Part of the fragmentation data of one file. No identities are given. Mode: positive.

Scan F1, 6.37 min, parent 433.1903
strong (>30%): 297.065 433.190

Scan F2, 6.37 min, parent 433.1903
strong (>30%): 297.065 433.190

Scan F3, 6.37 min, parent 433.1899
strong (>30%): 297.065 433.190

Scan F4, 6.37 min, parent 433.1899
strong (>30%): 297.065 433.190

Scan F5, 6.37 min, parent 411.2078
strong (>30%): 257.073 275.083
medium (5-30%): 193.101

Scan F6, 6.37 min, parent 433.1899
strong (>30%): 297.065 433.190

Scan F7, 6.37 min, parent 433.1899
strong (>30%): 297.065 433.190

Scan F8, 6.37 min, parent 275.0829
strong (>30%): 257.072 275.083

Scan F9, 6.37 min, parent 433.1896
strong (>30%): 297.065 433.189

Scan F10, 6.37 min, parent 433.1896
strong (>30%): 297.065 433.190

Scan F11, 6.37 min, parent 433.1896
strong (>30%): 297.065 433.189

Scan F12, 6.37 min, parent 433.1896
strong (>30%): 297.065 433.189

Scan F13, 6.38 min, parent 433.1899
strong (>30%): 297.065 433.190

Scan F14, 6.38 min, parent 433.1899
strong (>30%): 297.065 433.190

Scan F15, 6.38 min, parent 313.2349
strong (>30%): 313.235
medium (5-30%): 313.327 313.367

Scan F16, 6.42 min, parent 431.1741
strong (>30%): 295.049 431.174

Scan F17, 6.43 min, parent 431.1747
strong (>30%): 295.050 431.175

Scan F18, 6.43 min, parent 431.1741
strong (>30%): 295.049 431.174

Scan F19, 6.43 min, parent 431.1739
strong (>30%): 295.049 431.174

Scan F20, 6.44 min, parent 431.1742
strong (>30%): 295.049 431.174

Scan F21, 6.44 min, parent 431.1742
strong (>30%): 431.174

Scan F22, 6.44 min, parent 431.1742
strong (>30%): 295.049 431.174

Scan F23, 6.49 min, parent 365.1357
strong (>30%): 365.136

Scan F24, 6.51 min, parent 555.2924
strong (>30%): 555.293

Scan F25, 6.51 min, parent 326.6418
strong (>30%): 102.034 110.020
medium (5-30%): 97.991 111.020 111.039 112.018 125.986 139.018 154.990 167.013

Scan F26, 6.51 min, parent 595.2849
strong (>30%): 595.285

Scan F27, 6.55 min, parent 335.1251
strong (>30%): 335.125
weak (<5%): 335.341

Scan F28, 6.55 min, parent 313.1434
strong (>30%): 313.143

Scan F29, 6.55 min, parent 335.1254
strong (>30%): 335.125
medium (5-30%): 335.341

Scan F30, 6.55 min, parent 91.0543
strong (>30%): 88.076 91.054
medium (5-30%): 84.960 86.097

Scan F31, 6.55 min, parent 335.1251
strong (>30%): 335.125
weak (<5%): 335.341

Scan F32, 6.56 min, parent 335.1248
strong (>30%): 335.125
weak (<5%): 335.341

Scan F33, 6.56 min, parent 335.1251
strong (>30%): 335.125
medium (5-30%): 149.023

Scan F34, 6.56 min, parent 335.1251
strong (>30%): 335.125
medium (5-30%): 335.341

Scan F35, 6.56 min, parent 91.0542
strong (>30%): 91.054
medium (5-30%): 65.039

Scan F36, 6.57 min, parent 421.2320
strong (>30%): 421.232

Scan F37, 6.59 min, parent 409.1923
strong (>30%): 273.067 409.192

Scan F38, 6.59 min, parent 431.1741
strong (>30%): 295.049 431.174
weak (<5%): 313.060 336.076

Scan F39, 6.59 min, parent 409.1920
strong (>30%): 273.067 409.192

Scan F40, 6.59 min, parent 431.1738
strong (>30%): 295.049 431.174
weak (<5%): 313.059

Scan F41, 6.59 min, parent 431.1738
strong (>30%): 295.049 431.173

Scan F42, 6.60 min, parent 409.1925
strong (>30%): 409.192

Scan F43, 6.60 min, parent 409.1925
strong (>30%): 273.068 409.193

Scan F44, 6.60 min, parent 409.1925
strong (>30%): 273.068 409.192

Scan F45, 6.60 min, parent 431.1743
strong (>30%): 295.050 431.175
weak (<5%): 313.060 336.076

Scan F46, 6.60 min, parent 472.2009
strong (>30%): 295.050 431.175
medium (5-30%): 449.185 472.201

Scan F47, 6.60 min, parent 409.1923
strong (>30%): 273.067 409.192

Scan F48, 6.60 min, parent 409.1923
strong (>30%): 273.068 409.193

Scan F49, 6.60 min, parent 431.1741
strong (>30%): 295.049 431.174
weak (<5%): 313.060

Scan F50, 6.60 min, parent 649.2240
strong (>30%): 649.224

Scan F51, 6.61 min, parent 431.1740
strong (>30%): 295.049 431.174
weak (<5%): 313.060

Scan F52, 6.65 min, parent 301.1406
strong (>30%): 301.141
weak (<5%): 301.292

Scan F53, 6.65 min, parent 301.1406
strong (>30%): 301.141
medium (5-30%): 301.292

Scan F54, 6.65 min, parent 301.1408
strong (>30%): 301.141
medium (5-30%): 301.292

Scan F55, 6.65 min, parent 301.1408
strong (>30%): 301.141
medium (5-30%): 301.293

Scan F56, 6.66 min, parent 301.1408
strong (>30%): 301.141
medium (5-30%): 301.293

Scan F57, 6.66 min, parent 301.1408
strong (>30%): 301.141
medium (5-30%): 301.293

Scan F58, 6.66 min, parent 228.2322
strong (>30%): 149.023 228.232

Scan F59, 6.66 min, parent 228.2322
strong (>30%): 228.232
medium (5-30%): 88.076

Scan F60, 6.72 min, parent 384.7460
strong (>30%): 384.746

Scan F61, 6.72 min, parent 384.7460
strong (>30%): 311.189
medium (5-30%): 86.096 163.016 293.178 312.192 329.200 334.205 384.746
weak (<5%): 125.000

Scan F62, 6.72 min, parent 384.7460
strong (>30%): 311.189
medium (5-30%): 86.096 163.015 293.178 312.192 329.200 334.205 384.746
weak (<5%): 125.000

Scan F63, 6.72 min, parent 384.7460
strong (>30%): 311.189
medium (5-30%): 86.096 125.000 163.016 293.178 312.193 329.200 334.205 384.746

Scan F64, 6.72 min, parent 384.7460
strong (>30%): 311.189
medium (5-30%): 86.096 163.016 293.179 312.193 329.200 334.205 384.746
weak (<5%): 125.000

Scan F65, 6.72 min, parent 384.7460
strong (>30%): 311.189
medium (5-30%): 86.096 293.179 312.192 329.200 334.205 384.746

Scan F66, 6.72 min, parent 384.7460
strong (>30%): 311.189
medium (5-30%): 86.096 163.016 293.179 312.193 329.200 334.205 384.745
weak (<5%): 125.000

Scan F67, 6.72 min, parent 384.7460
strong (>30%): 311.189
medium (5-30%): 86.096 125.000 163.015 293.179 312.192 329.200 334.205 384.746

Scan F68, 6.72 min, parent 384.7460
strong (>30%): 311.189
medium (5-30%): 86.096 273.029 293.179 329.200

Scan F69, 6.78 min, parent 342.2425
strong (>30%): 342.242

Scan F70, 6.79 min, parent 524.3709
strong (>30%): 524.371

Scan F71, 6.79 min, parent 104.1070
strong (>30%): 104.107

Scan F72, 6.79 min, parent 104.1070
strong (>30%): 60.081 104.107

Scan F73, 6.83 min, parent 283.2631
strong (>30%): 265.253 283.263

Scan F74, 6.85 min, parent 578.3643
strong (>30%): 578.363
medium (5-30%): 351.120 352.123 396.177 397.182 441.236 442.239

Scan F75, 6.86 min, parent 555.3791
strong (>30%): 555.379

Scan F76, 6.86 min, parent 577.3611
strong (>30%): 577.361

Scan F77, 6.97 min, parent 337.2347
strong (>30%): 201.052 337.235

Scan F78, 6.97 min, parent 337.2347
strong (>30%): 201.052 337.235

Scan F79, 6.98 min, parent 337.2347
strong (>30%): 201.052 337.235
weak (<5%): 277.214

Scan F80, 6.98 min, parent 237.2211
strong (>30%): 219.211 237.221

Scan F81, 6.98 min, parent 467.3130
strong (>30%): 255.232 337.235 467.313
medium (5-30%): 237.221 338.238

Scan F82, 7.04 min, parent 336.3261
strong (>30%): 336.326

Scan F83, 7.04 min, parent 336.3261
strong (>30%): 319.300 336.326

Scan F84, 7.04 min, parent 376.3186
strong (>30%): 376.319

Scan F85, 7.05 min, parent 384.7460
strong (>30%): 311.189
medium (5-30%): 86.096 163.015 293.178 312.193 329.200 334.205 384.746

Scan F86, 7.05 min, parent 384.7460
strong (>30%): 311.189
medium (5-30%): 86.096 273.029 293.179 329.200

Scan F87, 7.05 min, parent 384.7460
strong (>30%): 311.189
medium (5-30%): 86.096 293.178 329.200

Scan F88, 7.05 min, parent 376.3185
strong (>30%): 376.318

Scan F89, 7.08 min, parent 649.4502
strong (>30%): 649.450

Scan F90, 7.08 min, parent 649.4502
strong (>30%): 649.450
weak (<5%): 184.074 185.077

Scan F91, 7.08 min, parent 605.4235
strong (>30%): 605.424

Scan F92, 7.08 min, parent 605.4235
strong (>30%): 605.425
weak (<5%): 95.086

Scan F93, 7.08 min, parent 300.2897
strong (>30%): 300.290

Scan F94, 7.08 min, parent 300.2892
strong (>30%): 62.060 300.289

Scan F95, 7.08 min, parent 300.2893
strong (>30%): 62.060 300.289

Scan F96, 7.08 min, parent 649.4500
strong (>30%): 649.449
weak (<5%): 184.073 185.077

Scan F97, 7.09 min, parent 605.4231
strong (>30%): 605.424
medium (5-30%): 605.544

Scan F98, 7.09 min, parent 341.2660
strong (>30%): 341.266

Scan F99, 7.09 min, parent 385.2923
strong (>30%): 385.292

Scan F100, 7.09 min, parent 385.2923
strong (>30%): 385.292
medium (5-30%): 311.189
weak (<5%): 86.096 293.179 312.193 329.200
